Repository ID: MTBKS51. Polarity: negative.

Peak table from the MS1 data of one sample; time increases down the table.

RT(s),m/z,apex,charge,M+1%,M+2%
1049,1037.790,2.7e1,-,-,-
1049,1118.806,2.6e1,-,-,-
1049,832.633,2.5e1,-,-,-
1049,1073.770,2.5e1,-,-,-
1050,201.856,2.7e1,-,-,-
1050,991.720,2.1e1,-,-,-
1050,1239.862,1.9e1,-,-,-
1050,803.551,3.9e1,-,-,-
1050,890.681,3.6e1,-,-,-
1050,218.821,3.3e1,-,-,-
1050,406.266,2.9e1,-,-,-
1050,1021.735,2.5e1,-,-,-
1050,1038.767,2.0e1,-,-,-
1050,1159.840,1.3e1,-,-,-
1051,1123.861,4.6e1,-,-,-
1051,714.500,4.1e1,-,-,-
1051,1074.768,1.9e1,-,-,-
1051,452.318,1.8e1,-,-,-
1051,184.860,1.7e1,-,-,-
1051,1136.821,5.1e1,-,-,-
1051,1077.810,4.5e1,-,-,-
1051,1103.820,3.0e1,-,-,-
1051,939.669,2.5e1,-,-,-
1051,687.527,2.2e1,-,-,-
1052,831.607,5.0e1,-,-,-
1052,117.920,4.6e1,-,-,-
1052,711.499,4.2e1,-,-,-
1052,164.836,4.1e1,-,-,-
1052,1148.840,3.1e1,-,-,-
1052,132.864,2.8e1,-,-,-
1052,235.818,2.1e1,-,-,-
1052,934.684,1.7e1,-,-,-
1053,667.502,3.1e1,-,-,-
1053,999.759,2.2e1,-,-,-
1053,717.503,1.9e1,-,-,-
1053,926.692,1.9e1,-,-,-
1053,955.685,2.6e1,-,-,-
1053,1092.806,2.1e1,-,-,-
1053,1080.810,1.4e1,-,-,-
1054,910.717,3.6e1,-,-,-
1054,1050.778,2.8e1,-,-,-
1054,731.491,2.8e1,-,-,-
1054,1108.851,2.3e1,-,-,-
1054,995.757,2.2e1,-,-,-
1054,453.324,2.1e1,-,-,-
1054,1156.793,2.0e1,-,-,-
1054,565.438,2.0e1,-,-,-
1054,1175.848,1.9e1,-,-,-
1054,782.614,1.6e1,-,-,-
1054,325.186,1.4e1,-,-,-
1055,485.275,3.9e1,-,-,-
1055,655.514,3.3e1,-,-,-
1055,797.590,2.5e1,-,-,-
1055,931.669,4.8e1,-,-,-
1055,1117.827,2.4e1,1,102,-
1055,201.857,2.1e1,-,-,-
1055,937.733,2.1e1,-,-,-
1055,743.478,1.6e1,-,-,-
1056,805.608,3.5e1,-,-,-
1056,967.726,2.0e1,-,-,-
1056,927.715,1.7e1,-,-,-
1056,136.860,5.1e1,-,-,-
1056,909.727,4.6e1,-,-,-
1056,212.834,2.7e1,-,-,-
1056,925.224,2.1e1,-,-,-
1057,899.659,4.9e1,-,-,-
1057,860.605,4.0e1,-,-,-
1057,349.240,3.4e1,-,-,-
1057,482.327,2.2e1,-,-,-
1057,214.831,1.9e1,-,-,-
1057,992.720,2.7e1,-,-,-
1057,890.654,2.6e1,-,-,-
1057,1129.823,2.3e1,-,-,-
1057,169.836,1.3e1,-,-,-
1058,799.598,2.6e1,-,-,-
1058,1062.786,1.5e1,-,-,-
1058,930.686,4.7e1,1,83,43
1059,713.502,4.8e1,-,-,-
1059,900.680,3.4e1,-,-,-
1059,627.426,3.3e1,-,-,-
1059,861.607,3.6e1,-,-,-
1059,137.892,2.8e1,-,-,-
1059,1149.826,2.8e1,-,-,-
1059,741.493,2.7e1,-,-,-
1059,1151.854,2.5e1,-,-,-
1059,925.692,1.9e1,-,-,-
1059,114.934,1.8e1,-,-,-
1060,795.591,3.6e1,-,-,-
1060,479.331,2.7e1,-,-,-
1060,1140.807,2.0e1,1,85,-
1060,796.614,1.9e1,-,-,-
1060,848.595,1.9e1,-,-,-
1060,834.645,1.6e1,-,-,-
1060,859.605,4.7e1,-,-,-
1060,1065.768,2.7e1,-,-,-
1060,797.602,2.1e1,-,-,-
1061,467.322,5.3e1,-,-,-
1061,1144.811,1.8e1,-,-,-
1061,160.843,4.8e1,-,-,-
1061,797.401,4.5e1,-,-,-
1061,923.685,4.4e1,-,-,-
1061,1147.829,4.2e1,-,-,-
1061,735.429,3.6e1,-,-,-
1061,1155.808,2.5e1,-,-,-
1061,777.418,2.1e1,-,-,-
1061,1035.738,2.0e1,-,-,-
1062,847.629,3.5e1,-,-,-
1062,714.505,2.9e1,-,-,-
1062,1079.793,2.3e1,-,-,-
1062,437.340,2.1e1,-,-,-
1062,1161.810,1.9e1,-,-,-
1062,800.588,1.6e1,-,-,-
1062,629.450,5.0e1,-,-,-
1062,1147.852,4.3e1,-,-,-
1062,911.683,3.3e1,-,-,-
1063,713.183,1.9e1,-,-,-
1063,125.930,1.8e1,-,-,-
1063,1175.810,1.8e1,-,-,-
1063,530.426,1.2e1,-,-,-
1063,725.538,3.4e1,-,-,-
1063,144.922,3.2e1,-,-,-
1063,914.665,2.3e1,-,-,-
1064,1019.736,2.4e1,-,-,-
1064,1155.786,2.3e1,-,-,-
1064,1000.735,1.6e1,-,-,-
1064,904.677,4.1e1,-,-,-
1064,627.440,3.6e1,1,60,-
1064,656.501,3.5e1,-,-,-
1064,1148.843,3.1e1,-,-,-
1064,977.683,2.2e1,-,-,-
1065,1064.774,4.6e1,-,-,-
1065,349.235,3.7e1,-,-,-
1065,725.525,2.9e1,-,-,-
1065,631.474,2.1e1,-,-,-
1065,806.635,1.9e1,-,-,-
1065,726.550,1.9e1,-,-,-
1065,981.724,3.5e1,-,-,-
1065,1143.825,3.1e1,-,-,-
1065,846.639,2.9e1,-,-,-
1065,991.699,2.5e1,-,-,-
1066,831.594,5.0e1,-,-,-
1066,453.335,2.1e1,-,-,-
1066,1155.826,2.0e1,-,-,-
1066,1109.794,1.9e1,-,-,-
1067,162.840,4.1e1,-,-,-
1071,117.927,3.2e1,-,-,-
1071,139.872,2.6e1,-,-,-
1072,203.801,3.9e1,-,-,-
1072,297.729,4.0e1,-,-,-
1073,246.776,1.6e1,-,-,-
1073,200.808,3.1e1,-,-,-
1074,143.866,4.9e1,-,-,-
1074,157.862,1.9e1,-,-,-
1074,232.773,1.9e1,-,-,-
1075,129.868,3.4e1,-,-,-
1075,507.630,2.2e1,-,-,-
1075,394.698,1.9e1,-,-,-
1076,287.795,5.3e1,-,-,-
1076,170.873,4.1e1,-,-,-
1076,137.007,3.7e1,-,-,-
1076,511.653,2.9e1,-,-,-
1076,252.835,2.9e1,-,-,-
1076,698.550,1.6e1,-,-,-
1077,170.868,4.5e1,-,-,-
1077,138.871,3.8e1,-,-,-
1077,782.534,2.0e1,-,-,-
1077,208.836,3.2e1,-,-,-
1077,318.788,2.4e1,-,-,-
1077,130.882,1.9e1,-,-,-
1077,157.932,1.1e1,-,-,-
1078,642.621,2.5e1,-,-,-
1078,135.901,3.5e1,-,-,-
1078,326.820,2.5e1,-,-,-
1078,480.697,2.2e1,-,-,-
1078,630.613,1.5e1,-,-,-
1079,352.852,3.4e1,-,-,-
1079,644.602,2.4e1,-,-,-
1079,767.543,2.0e1,-,-,-
1079,365.764,1.9e1,-,-,-
1079,689.624,1.6e1,-,-,-
1079,765.543,2.3e1,-,-,-
1079,347.798,2.1e1,-,-,-
1079,646.604,1.9e1,-,-,-
1080,103.920,3.5e1,-,-,-
1080,706.595,2.0e1,-,-,-
1080,174.873,4.1e1,-,-,-
1080,531.671,3.2e1,-,-,-
1080,290.798,2.3e1,-,-,-
1080,708.598,2.1e1,-,-,-
1080,335.796,1.9e1,-,-,-
1080,800.530,1.8e1,-,-,-
1080,769.573,1.6e1,-,-,-
1080,498.689,1.6e1,-,-,-
1080,165.835,1.3e1,-,-,-
1081,603.658,2.2e1,-,-,-
1081,535.696,2.0e1,-,-,-
1081,291.804,1.7e1,-,-,-
1081,474.745,1.0e1,-,-,-
1081,132.867,9.8e0,-,-,-
1081,658.633,2.7e1,-,-,-
